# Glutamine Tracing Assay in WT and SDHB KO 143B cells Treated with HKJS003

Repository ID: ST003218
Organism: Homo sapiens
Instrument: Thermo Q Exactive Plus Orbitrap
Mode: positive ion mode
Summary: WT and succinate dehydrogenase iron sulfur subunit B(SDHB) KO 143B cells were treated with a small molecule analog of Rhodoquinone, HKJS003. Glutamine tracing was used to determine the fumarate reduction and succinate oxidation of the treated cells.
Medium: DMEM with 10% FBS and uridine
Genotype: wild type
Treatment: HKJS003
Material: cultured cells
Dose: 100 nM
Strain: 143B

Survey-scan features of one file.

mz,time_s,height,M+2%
228.196,306,3.2e4,-
221.075,308,4.9e4,-
536.374,308,4.0e4,-
117.139,308,3.7e4,-
182.165,308,3.6e4,-
138.043,308,3.6e4,-
163.098,308,3.2e4,-
123.092,308,2.4e4,-
154.123,309,4.1e4,-
185.165,309,3.9e4,-
198.113,309,3.4e4,-
128.954,311,3.0e5,-
200.176,311,2.1e5,-
144.928,311,9.8e4,-
162.019,311,5.7e4,-
126.128,311,4.3e4,-
240.142,311,4.1e4,-
78.956,311,3.4e4,-
97.992,311,2.9e4,-
142.098,311,2.8e4,-
139.040,312,3.1e5,-
140.037,312,2.3e5,-
455.189,312,2.0e5,-
456.186,312,8.4e4,-
251.077,312,8.2e4,-
130.164,312,6.2e4,-
118.091,312,6.2e4,-
159.028,312,6.1e4,-
137.082,312,4.3e4,-
141.051,312,4.3e4,-
393.298,312,3.6e4,-
198.124,312,3.2e4,-
236.164,312,3.1e4,-
134.081,312,3.1e4,-
250.080,314,3.4e5,-
266.054,314,8.6e4,-
161.022,314,7.0e4,-
113.060,314,3.2e4,-
286.090,314,3.0e4,-
229.095,315,6.8e4,-
232.096,315,4.8e4,-
220.206,315,3.4e4,-
196.133,315,3.3e4,-
153.077,315,3.1e4,-
91.095,315,3.1e4,-
227.164,315,3.0e4,-
210.114,316,4.5e5,-
216.059,316,7.1e4,-
172.097,316,6.5e4,-
201.160,316,2.6e4,-
262.165,318,2.5e5,-
192.090,318,1.5e5,-
203.103,318,1.1e5,-
236.149,318,5.8e4,-
146.027,318,5.2e4,-
388.254,318,4.9e4,-
191.129,318,4.0e4,-
154.990,318,2.8e4,-
148.097,319,3.3e5,-
146.060,319,9.3e4,-
329.142,319,9.2e4,-
183.078,319,8.8e4,-
348.175,319,7.5e4,-
186.076,319,5.7e4,-
253.056,319,5.4e4,-
610.184,319,5.1e4,-
163.087,319,5.0e4,-
106.087,319,4.5e4,-
151.087,319,4.1e4,-
192.066,321,4.6e5,-
136.076,321,2.0e5,-
127.123,321,1.1e5,-
786.600,321,1.0e5,-
253.130,321,8.0e4,-
231.074,321,8.0e4,-
120.045,321,6.1e4,-
148.994,321,6.0e4,-
217.093,321,4.5e4,-
215.139,321,4.3e4,-
130.066,321,4.1e4,-
385.179,321,4.1e4,-
143.118,321,4.0e4,-
237.196,321,3.7e4,-
369.213,321,3.6e4,-
223.169,321,3.5e4,-
172.976,321,3.1e4,-
217.155,321,2.9e4,-
94.066,322,2.4e5,-
154.084,322,2.3e5,-
107.967,322,1.3e5,-
175.087,322,1.3e5,-
326.192,322,1.2e5,-
174.132,322,1.2e5,-
271.073,322,1.1e5,-
416.261,322,1.1e5,-
319.055,322,8.5e4,-
177.063,322,7.9e4,-
272.070,322,6.4e4,-
267.135,322,6.1e4,-
732.553,322,6.1e4,-
155.081,322,5.9e4,-
163.133,322,5.3e4,-
261.043,322,4.8e4,-
258.109,322,4.3e4,-
251.201,322,4.0e4,-
203.082,324,4.0e5,-
72.081,324,3.1e5,-
132.087,324,2.3e5,-
210.079,324,1.4e5,-
105.045,324,1.1e5,-
91.055,324,9.5e4,-
131.118,324,9.1e4,-
353.210,324,4.1e4,-
269.248,324,3.6e4,-
355.129,324,3.5e4,-
132.095,325,3.5e5,-
144.102,325,2.8e5,-
132.092,325,2.4e5,-
236.124,325,1.8e5,-
370.234,325,1.4e5,-
746.606,325,1.3e5,-
132.053,325,1.2e5,-
787.604,325,8.9e4,-
137.071,325,7.3e4,-
214.099,325,7.0e4,-
417.262,325,6.4e4,-
129.066,325,5.6e4,-
460.225,325,5.4e4,-
277.151,325,5.3e4,-
758.569,325,4.9e4,-
161.096,325,4.2e4,-
248.237,325,3.9e4,-
184.133,325,3.5e4,-
201.124,325,2.9e4,-
760.585,326,1.8e5,21
156.077,326,1.8e5,-
319.116,326,1.1e5,-
245.150,326,7.3e4,-
212.085,326,6.1e4,-
190.050,326,5.7e4,-
438.243,326,5.0e4,-
126.103,326,4.8e4,-
152.082,326,4.8e4,-
746.567,326,4.0e4,-
294.181,326,3.9e4,-
512.416,326,3.8e4,-
321.111,326,3.7e4,-
232.170,326,3.4e4,-
251.981,328,5.2e4,-
183.113,329,1.3e5,-
253.156,329,1.2e5,-
335.106,329,1.1e5,-
357.147,329,8.3e4,-
89.071,329,7.7e4,-
139.988,329,6.9e4,-
313.176,329,6.7e4,-
164.070,329,5.4e4,-
262.111,329,4.9e4,-
228.123,329,3.8e4,-
152.057,331,5.3e5,-
95.061,331,5.2e5,-
167.093,331,4.9e5,-
194.085,331,2.2e5,-
158.081,331,9.9e4,-
248.104,331,7.0e4,-
263.061,331,5.3e4,-
252.049,331,5.2e4,-
263.082,331,4.2e4,-
275.138,331,3.8e4,-
167.087,332,1.9e5,-
162.076,332,1.2e5,-
759.223,332,6.0e4,-
179.087,332,5.8e4,-
286.046,332,5.1e4,-
219.098,334,4.5e5,-
271.166,334,2.4e5,-
198.087,334,1.6e5,-
212.054,334,1.0e5,-
169.097,334,1.0e5,-
226.097,334,8.6e4,-
88.058,334,6.6e4,-
138.091,334,6.1e4,-
88.052,334,5.9e4,-
94.046,334,5.7e4,-
163.073,334,5.5e4,-
120.084,334,4.7e4,-
224.102,334,4.5e4,-
225.105,335,5.2e5,-
121.081,335,4.1e5,-
290.086,335,3.8e5,-
247.087,335,3.2e5,-
76.076,335,2.7e5,-
241.080,335,2.4e5,-
177.090,335,2.4e5,-
306.060,335,1.7e5,-
268.104,335,1.6e5,-
225.111,335,1.6e5,-
135.067,335,1.2e5,-
179.100,335,1.1e5,-
213.160,335,7.2e4,-
168.978,335,7.1e4,-
255.195,335,6.1e4,-
108.081,335,5.2e4,-
383.218,335,4.4e4,-
184.061,335,3.9e4,-
208.098,336,3.5e5,-
270.072,336,3.1e5,-
114.092,336,2.7e5,-
357.203,336,1.8e5,-
174.014,336,1.5e5,-
135.061,336,1.2e5,-
105.045,336,1.2e5,-
239.106,336,1.2e5,-
247.093,336,8.7e4,-
139.087,336,7.7e4,-
186.113,336,7.4e4,-
205.121,336,7.1e4,-
132.129,336,4.8e4,-
180.028,338,2.2e5,-
174.149,338,7.7e4,-
266.062,338,6.2e4,-
145.050,338,5.8e4,-
101.116,338,5.6e4,-
261.088,338,4.7e4,-
85.029,339,2.2e5,-
132.090,339,2.0e5,-
132.082,339,1.4e5,-
269.211,339,1.1e5,-
133.094,339,1.1e5,-
200.049,339,9.8e4,-
128.082,339,8.0e4,-
141.102,339,5.4e4,-
79.042,341,2.4e5,-
293.064,341,2.3e5,-
269.088,341,1.4e5,-
204.115,341,1.3e5,-
294.061,341,1.2e5,-
219.080,341,1.1e5,-
622.410,341,6.7e4,-
514.313,341,6.4e4,-
502.410,341,4.7e4,-
80.050,342,4.6e5,-
307.044,342,3.0e5,-
140.037,342,1.7e5,-
300.121,342,1.1e5,-
115.076,342,9.7e4,-
388.342,342,9.0e4,-
277.151,342,6.8e4,-
118.082,344,3.4e5,-
139.040,344,2.4e5,-
119.084,344,2.4e5,-
150.051,344,2.0e5,-
106.087,344,1.2e5,-
70.074,344,1.1e5,-
574.130,344,8.7e4,-
171.153,344,6.5e4,-
110.097,344,6.1e4,-
174.113,344,5.9e4,-
280.139,345,1.2e5,-
82.066,345,1.2e5,-
235.165,345,1.2e5,-
309.038,345,1.1e5,-
97.065,345,8.7e4,-
109.102,345,7.3e4,-
303.123,345,5.7e4,-
111.092,346,5.0e5,-
150.052,346,3.1e5,-
84.045,346,1.0e5,-
86.104,346,1.0e5,-
132.054,346,1.0e5,-
191.085,346,8.8e4,-
142.086,346,8.3e4,-
313.176,346,6.5e4,-
285.120,346,5.9e4,-
132.081,348,3.7e5,-
172.040,348,1.5e5,-
132.087,348,1.4e5,-
86.089,348,1.1e5,-
213.160,348,8.5e4,-
148.043,348,7.6e4,-
213.094,348,7.2e4,-
158.173,348,6.9e4,-
202.108,348,6.6e4,-
371.193,348,6.3e4,-
120.102,348,5.9e4,-
144.081,349,4.4e5,-
140.068,349,2.2e5,-
243.053,349,2.2e5,-
134.031,349,1.6e5,-
206.095,349,1.0e5,-
105.001,349,1.0e5,-
143.073,349,1.0e5,-
344.228,349,8.9e4,-
570.458,349,8.6e4,-
160.076,349,8.6e4,-
156.042,349,8.3e4,-
261.121,349,7.9e4,-
85.011,349,7.3e4,-
317.150,349,6.9e4,-
355.029,349,6.5e4,-
209.069,349,6.3e4,-
164.107,349,5.2e4,-
343.061,349,4.2e4,-
118.082,351,4.5e5,-
118.066,351,4.5e5,-
130.050,351,2.1e5,-
105.037,351,1.4e5,-
105.045,351,1.0e5,-
228.036,351,7.9e4,-
189.067,351,7.6e4,-
129.066,351,6.5e4,-
376.118,351,5.3e4,-
137.082,351,4.0e4,-
178.074,352,3.9e5,-
211.069,352,1.8e5,-
120.093,352,1.3e5,-
100.022,352,9.5e4,-
118.128,352,9.2e4,-
377.011,352,8.1e4,-
253.130,352,7.9e4,-
200.165,352,6.9e4,-
321.079,352,6.8e4,-
759.223,352,6.8e4,-
156.150,352,6.7e4,-
409.187,352,6.7e4,-
312.111,352,6.3e4,-
254.081,352,5.5e4,-
248.149,354,3.5e5,-
189.087,354,2.5e5,-
170.060,354,1.9e5,-
105.050,354,1.5e5,-
130.065,354,1.2e5,-
445.165,354,8.8e4,-
265.035,354,7.4e4,-
258.109,354,7.2e4,-
134.064,354,6.6e4,-
236.165,354,4.7e4,-
240.124,354,4.2e4,-
234.054,355,1.7e5,-
172.061,355,6.7e4,-
250.156,355,6.0e4,-
252.049,355,6.0e4,-
240.062,355,5.6e4,-
217.077,355,5.3e4,-
208.134,355,4.9e4,-
236.060,355,4.8e4,-
420.094,355,4.7e4,-
188.129,355,4.4e4,-
269.248,355,3.9e4,-
220.087,356,2.0e5,-
176.038,356,9.7e4,-
234.015,356,7.0e4,-
213.054,356,5.8e4,-
126.128,356,5.6e4,-
74.094,356,4.9e4,-
383.218,356,3.8e4,-
192.025,358,3.1e5,-
253.120,358,1.2e5,-
227.064,358,9.6e4,-
180.081,358,8.3e4,-
130.164,358,7.7e4,-
275.102,358,6.9e4,-
186.149,358,6.8e4,-
403.112,358,4.5e4,-
126.078,358,4.1e4,-
185.117,358,3.2e4,-
286.661,359,8.6e4,-
100.051,359,7.0e4,-
229.071,359,5.1e4,-
205.082,359,3.9e4,-
148.061,359,3.6e4,-
122.085,359,3.6e4,-
100.040,359,3.3e4,-
96.064,359,2.7e4,-
194.031,361,9.6e4,-
222.112,361,5.5e4,-
93.045,361,3.7e4,-
289.054,361,3.2e4,-
135.081,361,3.0e4,-
121.040,362,9.1e4,-
191.130,362,3.3e4,-
199.133,362,2.9e4,-
439.383,362,2.9e4,-
220.118,364,2.8e5,-
154.990,364,1.9e5,-
154.087,364,1.7e5,-
128.071,364,1.4e5,-
158.986,364,1.1e5,-
167.090,364,1.1e5,-
105.045,364,9.9e4,-
160.108,364,9.7e4,-
139.098,364,5.3e4,-
405.200,364,4.6e4,-
153.091,364,4.0e4,-
169.097,364,3.9e4,-
138.055,365,3.1e5,-
271.133,365,1.2e5,-
130.154,365,7.5e4,-
119.016,365,7.2e4,-
168.066,365,5.0e4,-
